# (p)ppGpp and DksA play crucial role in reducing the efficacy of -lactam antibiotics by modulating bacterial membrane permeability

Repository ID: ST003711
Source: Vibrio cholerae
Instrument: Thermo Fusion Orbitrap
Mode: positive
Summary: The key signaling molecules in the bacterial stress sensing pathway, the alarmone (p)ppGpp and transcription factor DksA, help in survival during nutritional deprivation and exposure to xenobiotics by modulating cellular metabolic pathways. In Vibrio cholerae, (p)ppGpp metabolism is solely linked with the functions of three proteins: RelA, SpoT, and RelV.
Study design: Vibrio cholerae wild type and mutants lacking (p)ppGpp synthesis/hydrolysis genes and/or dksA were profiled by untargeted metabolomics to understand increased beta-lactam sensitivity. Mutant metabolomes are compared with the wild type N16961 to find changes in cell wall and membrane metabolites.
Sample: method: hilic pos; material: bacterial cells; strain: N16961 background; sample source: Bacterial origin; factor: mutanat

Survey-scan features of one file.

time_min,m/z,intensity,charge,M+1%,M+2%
3.20,144.066,1.6e4,-,-,-
3.20,297.872,9.2e3,-,-,-
3.20,256.264,8.0e3,-,-,-
3.20,507.690,7.3e3,-,-,-
3.20,306.243,7.2e3,-,-,-
3.20,380.216,6.8e3,-,-,-
3.20,215.845,6.8e3,-,-,-
3.20,357.827,6.6e3,-,-,-
3.20,158.096,5.9e3,-,-,-
3.20,322.180,4.7e3,-,-,-
3.20,199.169,4.6e3,-,-,-
3.23,363.323,2.2e4,-,-,-
3.23,170.104,1.7e4,-,-,-
3.23,213.847,1.5e4,-,-,-
3.23,342.264,1.1e4,-,-,-
3.23,269.099,9.9e3,-,-,-
3.23,505.693,8.2e3,-,-,-
3.23,521.666,6.0e3,-,-,-
3.23,578.317,4.8e3,-,-,-
3.26,293.244,5.4e4,1,17,-
3.26,303.199,1.6e4,-,-,-
3.26,485.359,1.4e4,-,-,-
3.26,271.806,8.3e3,-,-,-
3.26,251.205,5.8e3,-,-,-
3.26,692.377,5.3e3,-,-,-
3.26,236.915,5.0e3,-,-,-
3.26,139.148,4.8e3,-,-,-
3.26,403.111,4.4e3,-,-,-
3.29,243.183,2.0e4,-,-,-
3.29,289.777,1.4e4,-,-,-
3.29,446.290,1.3e4,-,-,-
3.29,242.139,1.2e4,-,-,-
3.29,685.204,6.9e3,-,-,-
3.29,302.233,6.2e3,-,-,-
3.29,252.181,5.6e3,-,-,-
3.29,976.128,5.6e3,-,-,-
3.29,349.733,5.5e3,-,-,-
3.29,616.447,5.3e3,-,-,-
3.29,248.097,4.5e3,-,-,-
3.29,632.421,4.4e3,-,-,-
3.29,490.548,4.2e3,-,-,-
3.29,850.550,4.2e3,-,-,-
3.29,828.660,4.1e3,-,-,-
3.32,477.309,5.5e4,1,23,30
3.32,380.131,4.9e4,-,-,-
3.32,439.640,8.0e3,-,-,-
3.32,365.707,7.7e3,-,-,-
3.32,448.254,7.5e3,-,-,-
3.32,634.418,6.6e3,-,-,-
3.32,419.671,6.5e3,-,-,-
3.32,760.221,5.2e3,-,-,-
3.32,394.347,5.2e3,-,-,-
3.32,134.063,5.1e3,-,-,-
3.32,220.902,5.0e3,-,-,-
3.32,511.194,5.0e3,-,-,-
3.32,289.237,4.8e3,-,-,-
3.32,870.519,4.4e3,-,-,-
3.32,491.268,4.3e3,-,-,-
3.35,264.755,2.1e4,-,-,-
3.35,543.386,1.3e4,-,-,-
3.35,421.668,9.4e3,-,-,-
3.35,220.118,8.4e3,-,-,-
3.35,721.506,6.3e3,-,-,-
3.35,910.381,5.5e3,-,-,-
3.35,569.533,5.3e3,-,-,-
3.35,118.123,4.6e3,-,-,-
3.35,636.415,4.4e3,-,-,-
3.35,454.909,4.2e3,-,-,-
3.38,523.289,4.8e4,1,19,-
3.38,74.060,1.3e4,-,-,-
3.38,857.575,9.3e3,-,-,-
3.38,175.133,7.9e3,-,-,-
3.38,381.217,7.4e3,-,-,-
3.38,398.265,6.7e3,-,-,-
3.38,813.719,5.6e3,-,-,-
3.38,187.126,5.3e3,-,-,-
3.38,115.075,5.3e3,-,-,-
3.38,266.753,5.3e3,-,-,-
3.38,450.611,4.6e3,-,-,-
3.41,507.315,3.5e4,1,23,-
3.41,472.577,1.6e4,-,-,-
3.41,200.165,1.3e4,-,-,-
3.41,924.358,7.1e3,-,-,-
3.41,513.572,6.7e3,-,-,-
3.41,922.360,6.5e3,-,-,-
3.41,920.363,6.0e3,-,-,-
3.41,175.002,5.9e3,-,-,-
3.41,662.730,5.6e3,-,-,-
3.41,892.410,5.5e3,-,-,-
3.41,314.146,5.3e3,-,-,-
3.41,292.073,5.3e3,-,-,-
3.41,407.995,5.2e3,-,-,-
3.41,950.243,5.1e3,-,-,-
3.41,502.265,4.7e3,-,-,-
3.41,99.081,4.4e3,-,-,-
3.41,338.342,4.4e3,-,-,-
3.44,482.559,8.1e3,-,-,-
3.44,532.836,6.5e3,-,-,-
3.44,929.313,6.2e3,-,-,-
3.44,276.253,6.2e3,-,-,-
3.44,869.483,5.3e3,-,-,-
3.44,948.245,5.1e3,-,-,-
3.44,871.480,5.1e3,-,-,-
3.44,664.727,4.3e3,-,-,-
3.47,308.047,5.2e4,-,-,-
3.47,530.839,9.2e3,-,-,-
3.47,575.125,8.9e3,-,-,-
3.47,305.028,8.5e3,-,-,-
3.47,445.951,6.2e3,-,-,-
3.47,911.342,5.6e3,-,-,-
3.47,291.775,5.3e3,-,-,-
3.47,819.363,5.2e3,-,-,-
3.47,899.434,4.6e3,-,-,-
3.50,345.000,1.2e4,-,-,-
3.50,304.743,7.8e3,-,-,-
3.50,528.841,7.6e3,-,-,-
3.50,306.191,7.4e3,-,-,-
3.53,309.042,3.5e4,1,12,-
3.53,201.418,2.0e4,-,-,-
3.53,418.932,1.3e4,-,-,-
3.53,343.311,7.7e3,-,-,-
3.53,588.797,6.5e3,-,-,-
3.53,526.541,5.9e3,-,-,-
3.53,834.649,5.0e3,-,-,-
3.53,839.604,5.0e3,-,-,-
3.53,602.774,4.7e3,-,-,-
3.53,138.043,4.5e3,-,-,-
3.53,945.287,4.5e3,-,-,-
3.53,268.831,4.2e3,-,-,-
3.56,158.154,5.7e4,1,10,-
3.56,291.070,4.6e4,-,-,-
3.56,332.331,3.5e4,-,-,-
3.56,819.711,2.3e4,-,-,-
3.56,817.714,2.0e4,-,-,-
3.56,380.976,1.9e4,-,-,-
3.56,836.646,1.5e4,-,-,-
3.56,267.072,1.5e4,-,-,-
3.56,821.708,1.5e4,-,-,-
3.56,838.643,1.4e4,-,-,-
3.56,296.210,1.4e4,-,-,-
3.56,880.502,1.3e4,-,-,-
3.56,203.081,1.2e4,-,-,-
3.56,841.601,1.1e4,-,-,-
3.56,822.669,1.1e4,-,-,-
3.56,801.740,1.1e4,-,-,-
3.56,752.928,9.8e3,-,-,-
3.56,203.086,9.7e3,-,-,-
3.56,85.065,9.3e3,-,-,-
3.56,782.807,7.9e3,-,-,-
3.56,382.974,7.9e3,-,-,-
3.56,514.865,7.4e3,-,-,-
3.56,420.930,7.1e3,-,-,-
3.56,818.674,7.1e3,-,-,-
3.56,860.533,6.9e3,-,-,-
3.56,904.389,6.9e3,-,-,-
3.56,262.033,6.8e3,-,-,-
3.56,530.535,6.5e3,-,-,-
3.56,905.426,6.5e3,-,-,-
3.56,323.039,6.4e3,-,-,-
3.56,764.349,6.3e3,-,-,-
3.56,199.206,6.1e3,-,-,-
3.56,855.578,5.9e3,-,-,-
3.56,805.734,5.2e3,-,-,-
3.56,404.142,4.6e3,-,-,-
3.59,201.419,3.0e4,-,-,-
3.59,202.946,2.9e4,-,-,-
3.59,202.349,2.3e4,-,-,-
3.59,202.013,1.2e4,-,-,-
3.59,537.167,1.0e4,-,-,-
3.59,365.003,8.6e3,-,-,-
3.59,315.095,7.8e3,-,-,-
3.59,224.078,6.7e3,-,-,-
3.59,792.790,6.0e3,-,-,-
3.59,548.507,5.8e3,-,-,-
3.59,890.412,5.8e3,-,-,-
3.59,285.083,5.8e3,-,-,-
3.59,205.086,5.4e3,-,-,-
3.59,606.769,4.4e3,-,-,-
3.61,308.041,8.7e3,-,-,-
3.61,323.299,6.3e3,-,-,-
3.61,604.771,5.4e3,-,-,-
3.61,144.138,4.9e3,-,-,-
3.64,246.243,3.1e4,1,21,-
3.64,327.141,9.6e3,-,-,-
3.64,203.103,6.5e3,-,-,-
3.64,889.452,6.5e3,-,-,-
3.64,219.116,5.3e3,-,-,-
3.67,304.300,5.6e4,-,-,-
3.67,484.254,4.3e4,-,-,-
3.67,458.093,2.3e4,-,-,-
3.67,332.331,2.0e4,-,-,-
3.67,210.076,2.0e4,-,-,-
3.67,187.144,2.0e4,-,-,-
3.67,233.150,6.9e3,-,-,-
3.67,146.081,6.6e3,-,-,-
3.67,433.242,5.0e3,-,-,-
3.70,385.343,4.5e4,1,25,-
3.70,471.318,2.0e4,1,29,-
3.70,420.138,1.5e4,-,-,-
3.70,509.274,1.1e4,-,-,-
